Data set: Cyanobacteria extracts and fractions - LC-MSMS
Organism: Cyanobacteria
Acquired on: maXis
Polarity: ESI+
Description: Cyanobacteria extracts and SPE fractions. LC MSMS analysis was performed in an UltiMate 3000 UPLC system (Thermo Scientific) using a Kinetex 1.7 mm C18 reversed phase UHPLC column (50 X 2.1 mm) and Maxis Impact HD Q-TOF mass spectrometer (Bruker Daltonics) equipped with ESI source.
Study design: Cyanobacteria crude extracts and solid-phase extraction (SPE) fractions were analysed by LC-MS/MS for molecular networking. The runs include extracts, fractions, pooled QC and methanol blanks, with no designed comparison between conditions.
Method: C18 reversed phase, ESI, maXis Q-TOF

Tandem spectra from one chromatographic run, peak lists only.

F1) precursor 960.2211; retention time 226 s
162.8972 | 0.062
187.0901 | 0.061
339.1445 | 0.064
339.1825 | 0.751
340.1887 | 0.192
341.1711 | 0.059
341.2001 | 0.217
342.2050 | 0.132
343.1826 | 0.069
343.2154 | 0.058
357.1967 | 0.101
459.1099 | 0.060
622.0255 | 0.074
644.0109 | 1.000
645.0146 | 0.164
721.7067 | 0.053
769.3366 | 0.064
824.2141 | 0.057

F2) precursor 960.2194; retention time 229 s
226.9299 | 0.041
337.1279 | 0.038
339.1821 | 0.736
340.1926 | 0.098
341.1971 | 0.281
342.1989 | 0.046
343.2096 | 0.043
357.1913 | 0.066
436.2430 | 0.039
555.8626 | 0.040
558.9550 | 0.038
622.0271 | 0.047
644.0096 | 1.000
645.0096 | 0.112
693.0281 | 0.043
772.1896 | 0.040
802.7386 | 0.039

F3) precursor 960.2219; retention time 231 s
216.9091 | 0.051
226.9385 | 0.061
288.9083 | 0.053
299.0538 | 0.046
339.1856 | 0.417
340.1878 | 0.105
340.2787 | 0.045
341.1958 | 0.308
355.0585 | 0.045
357.1952 | 0.071
429.0817 | 0.042
644.0107 | 1.000
645.0121 | 0.084

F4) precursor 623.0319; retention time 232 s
287.9363 | 0.037
289.9309 | 0.058
331.9440 | 0.101
351.9510 | 0.077
353.9476 | 0.047
373.9558 | 0.040
393.9638 | 0.197
413.9697 | 0.129
415.9666 | 0.129
455.9827 | 0.167
457.9795 | 0.054
475.9896 | 0.198
477.9858 | 0.345
478.9809 | 0.037
540.0040 | 0.898
541.0061 | 0.104
558.0158 | 0.301
559.0156 | 0.037
623.0314 | 1.000

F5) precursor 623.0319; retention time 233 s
289.9304 | 0.045
331.9431 | 0.090
351.9506 | 0.060
353.9478 | 0.037
393.9640 | 0.176
395.9590 | 0.040
413.9716 | 0.110
415.9663 | 0.110
455.9825 | 0.150
457.9776 | 0.047
475.9902 | 0.155
477.9855 | 0.307
478.9843 | 0.036
540.0042 | 0.797
541.0075 | 0.085
558.0156 | 0.277
623.0317 | 1.000

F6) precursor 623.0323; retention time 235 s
269.9252 | 0.039
289.9315 | 0.051
331.9440 | 0.095
351.9508 | 0.070
393.9633 | 0.173
413.9705 | 0.110
415.9670 | 0.105
455.9830 | 0.167
457.9778 | 0.057
475.9901 | 0.175
477.9856 | 0.300
478.9859 | 0.038
540.0042 | 0.828
541.0075 | 0.082
558.0157 | 0.279
559.0193 | 0.037
623.0312 | 1.000

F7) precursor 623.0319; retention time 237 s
269.9244 | 0.049
289.9312 | 0.069
331.9443 | 0.087
351.9512 | 0.062
353.9460 | 0.039
373.9568 | 0.043
393.9643 | 0.197
413.9705 | 0.132
415.9664 | 0.121
455.9830 | 0.180
457.9810 | 0.043
475.9907 | 0.181
477.9854 | 0.319
540.0042 | 0.862
541.0065 | 0.092
558.0148 | 0.281
623.0317 | 1.000

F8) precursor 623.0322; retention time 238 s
289.9318 | 0.060
290.9158 | 0.034
291.9265 | 0.036
331.9448 | 0.090
351.9521 | 0.069
353.9464 | 0.044
373.9562 | 0.039
393.9642 | 0.170
413.9714 | 0.111
415.9667 | 0.115
455.9832 | 0.157
457.9791 | 0.051
475.9902 | 0.172
477.9853 | 0.303
540.0034 | 0.828
541.0069 | 0.094
558.0162 | 0.261
623.0320 | 1.000

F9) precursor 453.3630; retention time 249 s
140.0493 | 0.062
162.8964 | 0.058
196.1457 | 0.053
209.1844 | 0.050
210.1671 | 1.000
211.1714 | 0.193
214.8989 | 0.049
227.1964 | 0.312
228.1969 | 0.070
250.9232 | 0.055
277.8951 | 0.048
341.2292 | 0.083
436.3438 | 0.080

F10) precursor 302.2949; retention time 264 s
70.0336 | 0.028
81.0413 | 0.047
88.0459 | 0.081
95.0216 | 0.035
95.0573 | 0.047
106.0598 | 0.109
107.0596 | 0.026
119.0595 | 0.035
130.9768 | 0.026
133.0754 | 0.054
134.9440 | 0.026
135.0567 | 0.050
147.0913 | 0.033
148.9919 | 0.038
149.1102 | 0.026
155.0656 | 0.028
179.9365 | 0.032
183.0983 | 0.030
206.9121 | 0.030
284.2839 | 0.150
285.2832 | 0.028
302.2945 | 1.000

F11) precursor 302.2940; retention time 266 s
84.9312 | 0.033
88.0481 | 0.068
91.0259 | 0.034
93.0410 | 0.030
102.0634 | 0.088
106.0592 | 0.168
107.0630 | 0.050
109.0723 | 0.051
131.0623 | 0.041
145.0797 | 0.042
148.9885 | 0.029
156.0685 | 0.031
162.9537 | 0.036
165.0694 | 0.037
167.0045 | 0.033
168.9948 | 0.030
173.1133 | 0.029
185.1125 | 0.075
284.2831 | 0.170
285.2880 | 0.058
286.2704 | 0.030
302.2933 | 1.000

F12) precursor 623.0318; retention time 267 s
269.9233 | 0.039
289.9305 | 0.062
331.9439 | 0.083
351.9526 | 0.067
393.9637 | 0.185
413.9693 | 0.114
415.9666 | 0.100
455.9837 | 0.135
457.9783 | 0.045
475.9893 | 0.166
477.9856 | 0.306
540.0040 | 0.784
541.0082 | 0.097
558.0155 | 0.246
623.0325 | 1.000

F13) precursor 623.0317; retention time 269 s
125.9668 | 0.037
269.9229 | 0.037
289.9319 | 0.057
290.9155 | 0.036
331.9442 | 0.098
333.9393 | 0.036
351.9507 | 0.065
353.9487 | 0.043
373.9568 | 0.043
393.9643 | 0.185
395.9600 | 0.036
413.9711 | 0.110
415.9673 | 0.103
455.9833 | 0.177
457.9792 | 0.046
475.9899 | 0.183
477.9847 | 0.327
478.9843 | 0.036
540.0034 | 0.843
541.0077 | 0.088
558.0144 | 0.273
623.0312 | 1.000

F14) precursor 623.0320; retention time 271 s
269.9242 | 0.042
289.9312 | 0.057
290.9162 | 0.043
291.9275 | 0.038
311.9365 | 0.036
331.9440 | 0.105
333.9403 | 0.039
351.9514 | 0.083
353.9461 | 0.040
373.9568 | 0.037
393.9631 | 0.210
413.9703 | 0.126
415.9660 | 0.130
455.9830 | 0.182
457.9778 | 0.053
475.9900 | 0.196
477.9856 | 0.341
478.9847 | 0.040
540.0040 | 0.853
541.0054 | 0.095
558.0156 | 0.269
623.0317 | 1.000

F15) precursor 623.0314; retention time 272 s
125.9672 | 0.038
269.9237 | 0.037
289.9316 | 0.066
290.9150 | 0.036
331.9430 | 0.096
351.9507 | 0.071
393.9638 | 0.187
413.9704 | 0.125
415.9672 | 0.108
455.9829 | 0.157
457.9789 | 0.056
475.9883 | 0.189
477.9862 | 0.327
540.0038 | 0.824
541.0062 | 0.097
558.0156 | 0.281
623.0319 | 1.000

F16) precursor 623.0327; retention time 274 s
269.9242 | 0.044
287.9351 | 0.038
289.9314 | 0.063
329.9474 | 0.038
331.9441 | 0.115
351.9513 | 0.079
353.9460 | 0.045
393.9633 | 0.198
413.9717 | 0.129
415.9658 | 0.126
455.9823 | 0.182
457.9789 | 0.058
475.9894 | 0.193
477.9852 | 0.362
478.9818 | 0.044
540.0042 | 0.926
541.0059 | 0.108
558.0157 | 0.316
623.0317 | 1.000

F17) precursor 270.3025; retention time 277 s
71.0540 | 0.009
85.0711 | 0.009
102.1014 | 0.019
131.9462 | 0.009
132.9061 | 0.011
136.9483 | 0.018
156.9246 | 0.010
184.1859 | 0.032
186.2021 | 0.308
187.2082 | 0.027
211.0547 | 0.009
224.9233 | 0.009
226.2392 | 0.010
270.3029 | 1.000

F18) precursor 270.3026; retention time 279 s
85.0724 | 0.017
102.1006 | 0.022
136.9507 | 0.009
184.1856 | 0.047
186.2022 | 0.399
187.2080 | 0.046
270.3023 | 1.000

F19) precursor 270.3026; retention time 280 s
85.0719 | 0.013
102.1004 | 0.023
114.1031 | 0.008
136.9517 | 0.008
184.1868 | 0.043
186.2029 | 0.357
187.2060 | 0.042
188.8980 | 0.010
270.3026 | 1.000

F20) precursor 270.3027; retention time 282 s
84.9307 | 0.012
102.0990 | 0.026
107.0597 | 0.012
132.9024 | 0.017
136.9503 | 0.018
152.9247 | 0.021
154.9640 | 0.026
156.1532 | 0.020
158.1710 | 0.022
184.1858 | 0.038
186.2024 | 0.349
187.2060 | 0.058
188.8972 | 0.020
270.3026 | 1.000

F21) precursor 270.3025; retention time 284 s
83.0544 | 0.024
98.9589 | 0.036
102.0984 | 0.044
132.9043 | 0.026
136.9531 | 0.037
148.0617 | 0.024
152.9191 | 0.036
158.1681 | 0.023
160.9052 | 0.022
176.9179 | 0.023
184.1898 | 0.022
186.2032 | 0.314
188.9011 | 0.037
213.1512 | 0.026
270.3023 | 1.000

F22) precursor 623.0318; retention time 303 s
287.9361 | 0.039
289.9308 | 0.062
331.9438 | 0.097
351.9510 | 0.074
353.9466 | 0.035
393.9636 | 0.191
413.9701 | 0.103
415.9648 | 0.097
455.9830 | 0.175
457.9807 | 0.050
475.9893 | 0.177
477.9860 | 0.316
540.0035 | 0.817
541.0093 | 0.085
558.0156 | 0.262
623.0322 | 1.000

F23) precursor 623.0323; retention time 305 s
269.9245 | 0.041
289.9312 | 0.063
290.9156 | 0.040
291.9266 | 0.035
331.9447 | 0.100
351.9516 | 0.085
353.9463 | 0.038
393.9641 | 0.190
413.9706 | 0.118
415.9662 | 0.106
455.9832 | 0.152
457.9792 | 0.045
475.9901 | 0.182
477.9860 | 0.342
478.9840 | 0.044
540.0038 | 0.836
541.0067 | 0.084
558.0148 | 0.279
623.0318 | 1.000

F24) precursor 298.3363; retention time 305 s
84.9300 | 0.108
93.0408 | 0.120
119.0601 | 0.055
143.0609 | 0.054
145.0783 | 0.077
158.9069 | 0.089
161.0745 | 0.105
173.1113 | 0.055
176.9211 | 0.075
186.2035 | 0.748
187.0930 | 0.061
187.2022 | 0.068
195.9763 | 0.068
197.1137 | 0.062
199.0946 | 0.056
204.9167 | 0.057
232.9124 | 0.058
238.1611 | 0.076
239.1655 | 0.090
253.1864 | 0.058
254.2680 | 0.184
298.3369 | 1.000

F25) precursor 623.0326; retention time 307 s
269.9245 | 0.041
289.9317 | 0.063
331.9454 | 0.101
351.9504 | 0.076
353.9477 | 0.040
373.9566 | 0.043
393.9641 | 0.187
395.9615 | 0.042
413.9706 | 0.123
415.9677 | 0.114
455.9822 | 0.156
457.9788 | 0.051
475.9898 | 0.196
477.9856 | 0.350
540.0043 | 0.848
541.0074 | 0.099
558.0159 | 0.275
623.0322 | 1.000

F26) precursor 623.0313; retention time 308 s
269.9227 | 0.041
331.9445 | 0.101
351.9523 | 0.077
393.9636 | 0.176
413.9713 | 0.130
415.9675 | 0.110
455.9828 | 0.181
457.9794 | 0.051
475.9902 | 0.195
477.9862 | 0.330
540.0044 | 0.876
541.0076 | 0.116
558.0152 | 0.301
623.0319 | 1.000

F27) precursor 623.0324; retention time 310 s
125.9671 | 0.036
289.9316 | 0.057
290.9157 | 0.039
329.9497 | 0.036
331.9443 | 0.095
333.9408 | 0.038
351.9522 | 0.068
353.9460 | 0.040
393.9641 | 0.209
395.9587 | 0.043
413.9717 | 0.126
415.9669 | 0.127
455.9834 | 0.165
457.9781 | 0.050
475.9883 | 0.181
477.9849 | 0.338
478.9837 | 0.039
540.0036 | 0.838
541.0062 | 0.107
558.0160 | 0.280
623.0319 | 1.000

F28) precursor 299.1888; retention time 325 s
84.9294 | 0.305
111.0539 | 0.332
134.9014 | 0.327
147.0942 | 0.296
149.0741 | 0.323
157.0773 | 0.301
158.1693 | 0.460
158.9058 | 0.296
159.0953 | 0.385
173.0795 | 0.358
173.1088 | 0.566
185.1134 | 0.456
186.2028 | 1.000
194.9303 | 0.296
197.1137 | 0.500
211.1261 | 0.301
213.0778 | 0.305
224.9240 | 0.349
225.1132 | 0.301
232.9221 | 0.332
237.1112 | 0.345
253.1856 | 0.323

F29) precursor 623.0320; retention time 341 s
269.9233 | 0.044
287.9341 | 0.037
289.9311 | 0.062
290.9149 | 0.037
291.9279 | 0.040
331.9433 | 0.118
333.9408 | 0.037
351.9521 | 0.072
353.9481 | 0.040
393.9629 | 0.197
413.9711 | 0.133
415.9667 | 0.135
455.9833 | 0.185
457.9789 | 0.058
475.9894 | 0.219
477.9858 | 0.338
540.0040 | 0.857
541.0067 | 0.100
558.0147 | 0.303
623.0322 | 1.000

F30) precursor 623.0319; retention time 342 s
125.9670 | 0.040
289.9302 | 0.068
290.9155 | 0.042
331.9447 | 0.099
333.9384 | 0.037
351.9520 | 0.076
352.9350 | 0.039
353.9472 | 0.040
373.9578 | 0.047
393.9643 | 0.220
395.9604 | 0.043
413.9704 | 0.152
415.9656 | 0.131
455.9827 | 0.205
457.9795 | 0.055
475.9893 | 0.186
477.9863 | 0.322
478.9828 | 0.043
540.0044 | 0.878
541.0067 | 0.095
558.0158 | 0.297
623.0322 | 1.000

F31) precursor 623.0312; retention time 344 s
269.9231 | 0.036
289.9308 | 0.052
331.9441 | 0.093
351.9514 | 0.075
353.9474 | 0.037
393.9631 | 0.163
413.9717 | 0.117
415.9675 | 0.109
455.9825 | 0.159
457.9789 | 0.047
475.9905 | 0.192
477.9856 | 0.348
540.0043 | 0.812
541.0071 | 0.110
558.0160 | 0.274
623.0323 | 1.000

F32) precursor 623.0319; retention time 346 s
287.9350 | 0.037
289.9315 | 0.057
290.9155 | 0.039
331.9437 | 0.110
351.9518 | 0.069
393.9634 | 0.200
413.9703 | 0.126
415.9672 | 0.129
455.9832 | 0.168
457.9789 | 0.053
475.9898 | 0.171
477.9859 | 0.328
478.9851 | 0.038
540.0038 | 0.827
541.0071 | 0.081
558.0145 | 0.266
623.0322 | 1.000

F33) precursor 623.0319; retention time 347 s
125.9662 | 0.037
269.9251 | 0.041
289.9313 | 0.056
290.9157 | 0.037
331.9437 | 0.102
333.9393 | 0.035
351.9517 | 0.077
353.9462 | 0.039
373.9579 | 0.037
393.9636 | 0.191
413.9710 | 0.108
415.9674 | 0.110
455.9829 | 0.173
457.9802 | 0.056
475.9905 | 0.174
477.9860 | 0.358
478.9864 | 0.048
540.0046 | 0.849
541.0071 | 0.089
558.0156 | 0.272
559.0192 | 0.035
623.0320 | 1.000

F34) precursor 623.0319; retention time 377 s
269.9240 | 0.037
289.9314 | 0.056
290.9171 | 0.037
331.9441 | 0.089
351.9510 | 0.073
353.9476 | 0.038
393.9641 | 0.184
413.9705 | 0.122
415.9662 | 0.107
455.9824 | 0.140
457.9788 | 0.046
475.9897 | 0.175
477.9854 | 0.308
540.0038 | 0.854
541.0081 | 0.083
558.0149 | 0.294
623.0318 | 1.000

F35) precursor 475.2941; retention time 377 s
91.0260 | 0.077
105.0410 | 0.063
157.0604 | 0.065
251.0326 | 0.990
252.0334 | 0.095
269.0415 | 0.077
307.0999 | 1.000
308.1027 | 0.214
332.2177 | 0.054
363.1631 | 0.927
364.1697 | 0.128
433.2113 | 0.058

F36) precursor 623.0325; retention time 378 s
125.9673 | 0.041
269.9239 | 0.045
289.9317 | 0.066
291.9264 | 0.039
331.9441 | 0.115
351.9501 | 0.073
353.9484 | 0.044
373.9554 | 0.040
393.9635 | 0.185
395.9599 | 0.042
413.9701 | 0.117
415.9676 | 0.132
455.9825 | 0.176
457.9784 | 0.052
475.9900 | 0.196
477.9865 | 0.342
478.9839 | 0.049
540.0043 | 0.908
541.0068 | 0.096
558.0147 | 0.307
559.0168 | 0.037
623.0317 | 1.000

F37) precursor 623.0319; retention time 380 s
269.9248 | 0.036
289.9316 | 0.068
290.9150 | 0.034
311.9375 | 0.035
329.9481 | 0.034
331.9442 | 0.102
333.9395 | 0.035
351.9521 | 0.078
353.9475 | 0.045
373.9578 | 0.034
393.9633 | 0.199
413.9711 | 0.136
415.9657 | 0.140
455.9830 | 0.167
457.9793 | 0.056
475.9895 | 0.184
477.9855 | 0.343
540.0038 | 0.864
541.0093 | 0.091
558.0156 | 0.290
559.0170 | 0.040
623.0322 | 1.000

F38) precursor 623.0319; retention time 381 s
287.9354 | 0.035
289.9312 | 0.051
329.9493 | 0.034
331.9443 | 0.081
351.9517 | 0.082
373.9582 | 0.035
393.9626 | 0.133
413.9693 | 0.094
415.9665 | 0.094
455.9832 | 0.128
457.9764 | 0.041
475.9898 | 0.179
477.9848 | 0.297
540.0042 | 0.762
541.0072 | 0.082
558.0151 | 0.222
623.0317 | 1.000

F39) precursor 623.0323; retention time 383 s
287.9362 | 0.040
289.9307 | 0.053
290.9165 | 0.037
291.9267 | 0.038
331.9430 | 0.100
351.9515 | 0.068
353.9471 | 0.036
393.9629 | 0.173
395.9589 | 0.038
413.9691 | 0.107
415.9669 | 0.103
455.9828 | 0.165
457.9766 | 0.050
475.9890 | 0.189
477.9856 | 0.333
478.9830 | 0.036
540.0042 | 0.861
541.0073 | 0.095
558.0157 | 0.281
559.0202 | 0.036
623.0316 | 1.000

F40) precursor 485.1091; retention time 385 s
184.0544 | 0.012
271.9110 | 0.012
336.2724 | 0.012
485.1087 | 1.000

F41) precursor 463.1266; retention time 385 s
149.0215 | 0.110
167.0360 | 0.067
207.0145 | 0.250
208.0174 | 0.055
223.0476 | 0.476
224.0475 | 0.134
225.0266 | 1.000
226.0277 | 0.196
227.0214 | 0.111
266.9842 | 0.073
281.0379 | 0.389
282.0388 | 0.123
283.0319 | 0.078
284.0142 | 0.037
284.9988 | 0.126
285.9967 | 0.036
297.0708 | 0.074
299.0505 | 0.951
300.0510 | 0.286
301.0500 | 0.148
355.0597 | 0.124
357.0641 | 0.039

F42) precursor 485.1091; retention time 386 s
80.9186 | 0.020
184.0527 | 0.014
223.0460 | 0.015
279.9580 | 0.016
375.2006 | 0.017
463.2464 | 0.014
485.1079 | 1.000

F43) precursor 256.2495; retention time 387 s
74.0306 | 0.024
86.0349 | 0.023
88.0471 | 0.032
102.0659 | 0.103
111.0561 | 0.033
128.1186 | 0.027
130.0969 | 0.048
172.9332 | 0.023
186.1649 | 0.027
212.2211 | 0.035
256.2495 | 1.000

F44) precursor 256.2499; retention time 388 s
71.0181 | 0.034
76.8965 | 0.028
88.0465 | 0.137
102.0649 | 0.065
116.0843 | 0.031
130.9861 | 0.031
158.1341 | 0.032
172.1498 | 0.043
186.1668 | 0.032
212.2215 | 0.053
256.2492 | 1.000

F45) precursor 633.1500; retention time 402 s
144.9381 | 0.144
236.9061 | 0.158
411.1103 | 0.136
412.7252 | 0.138
512.8470 | 0.134
633.1528 | 1.000

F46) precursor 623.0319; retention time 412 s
269.9236 | 0.037
287.9348 | 0.036
289.9320 | 0.053
329.9479 | 0.036
331.9455 | 0.095
351.9513 | 0.072
353.9465 | 0.044
393.9637 | 0.203
395.9587 | 0.041
413.9706 | 0.123
415.9669 | 0.112
455.9826 | 0.194
457.9796 | 0.047
475.9893 | 0.186
477.9856 | 0.343
478.9835 | 0.041
540.0041 | 0.825
541.0058 | 0.107
558.0150 | 0.284
559.0176 | 0.035
623.0317 | 1.000

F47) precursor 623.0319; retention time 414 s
269.9232 | 0.052
289.9318 | 0.050
290.9152 | 0.039
331.9438 | 0.104
333.9408 | 0.045
351.9518 | 0.075
393.9633 | 0.185
413.9695 | 0.120
415.9653 | 0.119
455.9823 | 0.152
457.9809 | 0.066
475.9900 | 0.203
477.9850 | 0.306
478.9833 | 0.043
540.0035 | 0.913
541.0079 | 0.088
558.0157 | 0.308
623.0314 | 1.000

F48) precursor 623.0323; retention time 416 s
289.9317 | 0.049
331.9438 | 0.080
351.9519 | 0.069
393.9634 | 0.171
413.9704 | 0.107
415.9662 | 0.114
455.9824 | 0.147
457.9789 | 0.052
475.9900 | 0.174
477.9851 | 0.310
478.9791 | 0.035
540.0040 | 0.819
541.0051 | 0.103
558.0149 | 0.250
623.0317 | 1.000

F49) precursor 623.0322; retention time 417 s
269.9234 | 0.036
287.9328 | 0.036
289.9305 | 0.058
331.9431 | 0.094
351.9514 | 0.060
393.9632 | 0.175
413.9703 | 0.115
415.9662 | 0.095
455.9839 | 0.149
457.9791 | 0.046
475.9894 | 0.188
477.9851 | 0.304
540.0040 | 0.836
541.0055 | 0.099
558.0167 | 0.262
623.0317 | 1.000

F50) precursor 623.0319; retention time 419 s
269.9239 | 0.043
289.9314 | 0.063
290.9149 | 0.043
331.9436 | 0.096
351.9514 | 0.064
393.9641 | 0.164
413.9707 | 0.102
415.9662 | 0.101
455.9823 | 0.156
457.9782 | 0.046
475.9900 | 0.178
477.9849 | 0.292
540.0048 | 0.810
541.0065 | 0.097
558.0137 | 0.297
623.0314 | 1.000

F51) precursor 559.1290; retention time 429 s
128.9290 | 0.027
288.8435 | 0.032
301.1995 | 0.023
559.1305 | 1.000

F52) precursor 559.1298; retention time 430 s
224.0486 | 0.005
356.0589 | 0.007
559.1304 | 1.000

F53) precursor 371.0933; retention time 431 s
73.0163 | 0.159
124.0623 | 0.045
149.0234 | 0.060
167.0350 | 0.075
223.0478 | 0.031
250.9528 | 0.060
265.0081 | 0.046
266.9858 | 0.373
267.9870 | 0.043
268.9702 | 0.210
269.9737 | 0.031
281.0385 | 0.180
282.0417 | 0.044
283.0230 | 0.063
284.9970 | 1.000
285.9973 | 0.165
286.9944 | 0.220
299.0487 | 0.300
300.0531 | 0.088
303.0098 | 0.089
355.0621 | 0.106
357.0623 | 0.033

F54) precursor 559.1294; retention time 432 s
128.9319 | 0.007
158.9427 | 0.010
184.8677 | 0.011
301.0511 | 0.010
359.0518 | 0.007
462.9006 | 0.007
559.1296 | 1.000

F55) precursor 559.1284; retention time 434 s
158.9471 | 0.045
184.8696 | 0.072
200.9314 | 0.053
301.0527 | 0.027
357.1960 | 0.046
559.1294 | 1.000

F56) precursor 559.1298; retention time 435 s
128.9306 | 0.028
184.8696 | 0.072
310.8231 | 0.026
342.8305 | 0.026
357.0621 | 0.031
559.1290 | 1.000

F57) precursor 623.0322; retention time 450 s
289.9311 | 0.059
331.9440 | 0.084
351.9511 | 0.078
353.9462 | 0.042
391.9686 | 0.037
393.9640 | 0.176
413.9705 | 0.131
415.9666 | 0.101
455.9836 | 0.156
457.9774 | 0.054
475.9895 | 0.190
477.9857 | 0.326
540.0040 | 0.811
541.0072 | 0.078
558.0150 | 0.281
559.0183 | 0.036
623.0320 | 1.000

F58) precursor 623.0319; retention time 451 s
289.9316 | 0.051
331.9443 | 0.075
351.9505 | 0.078
353.9469 | 0.036
373.9572 | 0.039
393.9637 | 0.163
413.9721 | 0.098
415.9662 | 0.105
455.9828 | 0.149
457.9777 | 0.047
475.9892 | 0.173
477.9857 | 0.315
478.9822 | 0.043
540.0043 | 0.744
541.0070 | 0.080
558.0150 | 0.240
623.0319 | 1.000

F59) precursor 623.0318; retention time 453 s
289.9313 | 0.058
290.9164 | 0.040
291.9273 | 0.040
331.9437 | 0.099
351.9504 | 0.067
353.9478 | 0.037
393.9633 | 0.174
413.9709 | 0.115
415.9662 | 0.107
455.9816 | 0.151
457.9787 | 0.061
475.9897 | 0.168
477.9861 | 0.334
540.0031 | 0.801
541.0079 | 0.088
558.0159 | 0.281
559.0179 | 0.038
623.0316 | 1.000

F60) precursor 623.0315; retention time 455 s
125.9674 | 0.036
289.9308 | 0.054
311.9377 | 0.036
331.9439 | 0.092
351.9509 | 0.067
393.9638 | 0.180
395.9627 | 0.040
413.9712 | 0.114
415.9682 | 0.115
455.9829 | 0.142
457.9787 | 0.050
475.9908 | 0.156
477.9854 | 0.317
478.9861 | 0.037
540.0042 | 0.829
541.0062 | 0.096
558.0161 | 0.271
623.0318 | 1.000
